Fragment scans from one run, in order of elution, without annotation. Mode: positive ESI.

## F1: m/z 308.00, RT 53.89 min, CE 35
201.84 14
243.97 45
245.04 6
265.94 35
279.91 78
290.04 7
307.93 100

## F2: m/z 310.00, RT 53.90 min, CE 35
203.96 9
243.94 16
245.99 29
267.83 35
281.89 86
292.04 18
309.87 100

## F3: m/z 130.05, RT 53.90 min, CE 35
83.81 26
129.82 100

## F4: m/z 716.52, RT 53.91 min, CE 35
575.41 100

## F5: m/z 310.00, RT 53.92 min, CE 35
201.88 4
203.84 7
243.99 14
245.98 28
246.99 5
267.93 33
281.95 81
292.03 18
309.94 100

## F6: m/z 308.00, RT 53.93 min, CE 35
201.86 12
209.04 4
243.91 48
245.02 6
265.79 34
279.92 79
289.99 6
307.89 100

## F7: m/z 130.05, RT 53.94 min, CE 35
83.79 25
129.81 100

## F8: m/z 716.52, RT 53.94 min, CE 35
575.36 100

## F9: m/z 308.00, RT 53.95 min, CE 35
201.94 12
208.08 5
243.94 47
244.89 7
265.85 39
279.85 82
290.16 6
307.93 100

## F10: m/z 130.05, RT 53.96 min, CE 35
83.84 24
129.85 100

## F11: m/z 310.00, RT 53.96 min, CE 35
203.88 10
243.96 17
245.93 32
247.06 4
267.91 36
281.89 82
291.99 19
309.92 100

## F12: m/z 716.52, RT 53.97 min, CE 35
575.36 100

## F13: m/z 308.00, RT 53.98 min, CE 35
179.79 3
201.90 12
207.98 4
243.93 43
245.03 6
265.84 33
279.88 73
290.04 4
307.91 100

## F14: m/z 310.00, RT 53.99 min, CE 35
201.96 4
203.85 8
243.97 13
245.87 29
246.96 4
267.87 36
281.92 82
291.96 18
309.91 100

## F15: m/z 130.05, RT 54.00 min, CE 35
83.79 24
129.88 100

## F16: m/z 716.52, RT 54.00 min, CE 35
575.38 100

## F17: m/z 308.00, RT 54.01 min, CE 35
201.87 11
208.10 3
243.91 44
245.05 6
265.78 37
279.91 73
290.23 6
307.91 100

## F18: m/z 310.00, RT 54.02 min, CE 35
201.93 4
203.85 8
243.97 14
245.19 4
246.01 26
267.85 36
281.96 80
292.03 18
309.89 100

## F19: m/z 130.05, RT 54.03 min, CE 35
83.83 24
129.84 100

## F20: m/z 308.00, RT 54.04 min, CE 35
201.93 12
208.07 4
208.92 3
243.95 44
244.90 7
265.83 36
279.87 78
290.12 7
307.94 100

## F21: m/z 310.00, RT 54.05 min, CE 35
201.78 3
203.91 8
244.02 13
245.95 25
247.02 5
267.91 33
281.92 79
291.98 19
309.86 100

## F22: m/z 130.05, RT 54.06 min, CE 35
83.88 25
129.86 100

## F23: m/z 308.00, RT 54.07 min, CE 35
201.85 12
208.08 3
243.95 40
244.92 6
265.93 34
279.87 77
290.05 7
307.91 100

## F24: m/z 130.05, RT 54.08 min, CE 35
83.79 25
129.85 100

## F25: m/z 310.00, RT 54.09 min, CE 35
201.85 4
203.86 9
243.95 15
245.90 29
247.03 4
267.89 32
281.86 81
292.03 17
309.88 100

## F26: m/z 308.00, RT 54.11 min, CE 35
201.88 12
209.02 4
243.96 42
244.98 6
265.90 36
279.95 86
290.07 7
307.93 100

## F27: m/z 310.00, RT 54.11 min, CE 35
201.96 4
203.88 8
243.90 16
245.35 5
246.00 27
247.06 4
267.82 35
281.89 83
292.04 17
309.86 100

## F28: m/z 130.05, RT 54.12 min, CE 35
83.79 24
129.88 100

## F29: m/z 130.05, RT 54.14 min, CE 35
83.85 26
129.82 100

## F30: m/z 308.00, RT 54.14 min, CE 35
201.88 11
208.10 4
208.98 4
243.98 42
244.97 6
265.93 36
279.87 75
290.13 7
307.92 100

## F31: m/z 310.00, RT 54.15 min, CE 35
201.86 4
203.99 6
244.00 14
245.21 5
245.96 28
247.04 4
267.77 38
281.87 86
291.99 19
309.92 100

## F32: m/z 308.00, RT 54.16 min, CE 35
201.93 15
209.03 4
243.88 44
244.97 9
265.83 43
279.90 86
290.04 6
307.95 100

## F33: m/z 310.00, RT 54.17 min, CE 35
203.87 7
243.95 15
245.92 28
267.93 36
281.91 87
292.09 23
309.87 100

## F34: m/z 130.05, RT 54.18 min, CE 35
83.84 24
129.83 100

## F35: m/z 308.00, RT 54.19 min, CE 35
201.83 13
208.99 4
244.00 45
245.06 5
265.85 35
279.94 78
290.08 9
307.90 100

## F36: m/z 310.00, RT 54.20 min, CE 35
201.94 4
203.93 7
243.99 15
245.90 27
246.96 4
267.90 34
281.89 77
292.09 18
309.88 100

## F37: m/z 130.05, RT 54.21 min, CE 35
83.79 26
129.85 100

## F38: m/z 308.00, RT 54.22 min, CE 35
201.88 12
207.98 4
243.94 42
244.96 5
265.88 35
279.93 77
290.02 8
307.90 100

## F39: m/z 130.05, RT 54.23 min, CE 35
83.80 25
129.87 100

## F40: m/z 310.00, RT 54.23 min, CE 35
201.89 4
204.02 8
243.97 14
245.15 3
245.96 30
267.88 40
281.93 81
291.98 18
309.93 100

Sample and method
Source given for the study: Solanum lycopersicum
Acquired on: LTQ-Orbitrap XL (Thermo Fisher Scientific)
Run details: dev stage: stage 4 fruit; tissue: fruit; organism: Solanum lycopersicum
Title: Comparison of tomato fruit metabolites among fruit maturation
